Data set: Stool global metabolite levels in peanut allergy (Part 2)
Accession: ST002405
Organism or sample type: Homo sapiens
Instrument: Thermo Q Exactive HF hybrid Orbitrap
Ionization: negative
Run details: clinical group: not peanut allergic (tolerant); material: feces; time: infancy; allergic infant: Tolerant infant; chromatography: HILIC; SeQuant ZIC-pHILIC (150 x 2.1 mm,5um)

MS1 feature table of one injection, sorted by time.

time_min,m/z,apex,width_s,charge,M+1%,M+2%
15.21,118.9413,4.1e4,6,-,-,-
15.21,164.0711,4.0e4,95,-,-,-
15.24,143.1489,2.4e5,7,-,-,-
15.24,143.0864,1.5e5,21,-,-,-
15.24,96.9763,5.2e4,6,-,-,-
15.24,93.0178,4.1e4,32,-,-,-
15.24,75.0076,4.0e4,197,-,-,-
15.26,175.0660,9.0e4,16,-,-,-
15.26,91.0390,5.7e4,18,-,-,-
15.26,131.0341,4.4e4,25,-,-,-
15.26,115.0392,4.1e4,20,-,-,-
15.28,205.0349,2.7e5,16,-,-,-
15.28,92.0205,6.9e4,66,-,-,-
15.28,135.0444,4.7e4,30,-,-,-
15.30,990.3649,2.5e5,17,2,85,-
15.30,989.3194,2.0e5,33,1,37,-
15.30,166.0537,8.9e4,706,-,-,-
15.30,260.0411,4.7e4,16,-,-,-
15.30,789.2929,4.2e4,22,-,-,-
15.33,373.2093,1.2e5,16,-,-,-
15.33,818.2868,1.2e5,27,2,68,-
15.33,494.1564,8.2e4,19,-,-,-
15.33,111.0191,5.4e4,52,-,-,-
15.33,114.0552,4.3e4,42,-,-,-
15.36,174.9814,8.2e4,16,-,-,-
15.36,95.9791,6.5e4,46,-,-,-
15.38,129.0550,4.9e4,23,-,-,-
15.38,592.2146,4.7e4,17,3,78,-
15.41,919.8265,2.5e5,20,2,96,-
15.41,89.0386,4.6e4,56,-,-,-
15.41,131.0342,4.3e4,42,-,-,-
15.43,890.3299,1.7e5,20,1,10,-
15.53,91.0389,5.8e4,13,-,-,-
15.67,89.0084,4.4e4,10,-,-,-
15.70,91.0388,5.3e4,10,-,-,-
15.74,129.0550,4.6e4,58,-,-,-
15.74,123.9013,4.2e4,17,-,-,-
15.76,778.2625,2.5e5,23,2,63,-
15.76,216.1350,7.4e4,17,-,-,-
15.76,129.1293,5.8e4,19,-,-,-
15.76,575.1830,4.0e4,38,1,27,-
15.79,173.0927,7.1e4,21,-,-,-
15.81,779.2650,8.6e4,22,-,-,-
15.81,90.0267,5.6e4,58,-,-,-
15.81,129.0752,5.0e4,14,-,-,-
15.85,129.0761,6.0e4,9,-,-,-
15.94,115.0392,4.2e4,9,-,-,-
16.05,91.0389,6.0e4,21,-,-,-
16.12,96.9686,2.0e5,145,-,-,-
16.14,859.2883,2.0e5,26,2,74,-
16.24,89.0385,4.5e4,47,-,-,-
16.27,129.0186,5.1e4,14,-,-,-
16.29,173.0086,5.5e4,10,-,-,-
16.31,140.9649,9.3e4,49,-,-,-
16.31,122.9667,7.7e4,46,-,-,-
16.35,101.0234,1.2e5,73,-,-,-
16.43,201.1352,8.7e4,23,-,-,-
16.43,162.9595,5.3e4,40,-,-,-
16.50,230.1508,2.4e5,19,1,7,-
16.52,369.1271,9.6e4,23,-,-,-
16.52,818.2619,4.4e4,33,1,34,-
16.56,89.0080,4.2e4,14,-,-,-
16.63,129.0550,4.4e4,29,-,-,-
16.63,105.9350,4.3e4,23,-,-,-
16.67,91.0389,5.5e4,19,-,-,-
16.85,122.9668,1.1e5,112,-,-,-
16.85,216.1350,5.7e4,20,-,-,-
16.90,246.9296,4.5e4,67,-,-,-
16.96,89.0082,4.4e4,13,-,-,-
16.98,115.0756,1.7e5,252,-,-,-
16.98,180.9576,7.6e4,71,1,11,-
17.03,89.0384,4.4e4,15,-,-,-
17.05,91.0388,5.9e4,16,-,-,-
17.05,105.9350,4.2e4,18,-,-,-
17.11,222.9146,5.7e4,140,-,-,-
17.15,75.0076,4.0e4,5,-,-,-
17.26,252.0733,5.2e4,13,-,-,-
17.26,91.0390,5.0e4,6,-,-,-
17.28,89.0383,4.7e4,5,-,-,-
17.30,96.9763,4.9e4,13,-,-,-
17.30,151.0395,4.7e4,12,-,-,-
17.32,91.0389,7.1e4,18,-,-,-
17.32,74.9897,6.2e4,305,-,-,-
17.35,320.0621,9.8e4,14,1,13,-
17.35,89.0388,4.9e4,20,-,-,-
17.39,105.9350,4.5e4,34,-,-,-
17.39,94.9628,4.1e4,31,-,-,-
17.43,287.1362,7.2e4,36,-,-,-
17.43,129.0550,5.5e4,75,-,-,-
17.43,115.0392,4.5e4,37,-,-,-
17.45,91.0389,5.6e4,9,-,-,-
17.47,134.9604,7.2e4,158,-,-,-
17.49,161.0926,2.8e5,21,1,6,-
17.51,274.1286,6.9e4,43,1,15,-
17.53,307.1511,1.5e5,34,-,-,-
17.53,89.0082,4.9e4,24,-,-,-
17.55,101.0234,9.8e4,92,-,-,-
17.55,210.1244,9.4e4,38,-,-,-
17.55,358.1108,4.8e4,41,-,-,-
17.55,378.1378,4.1e4,48,-,-,-
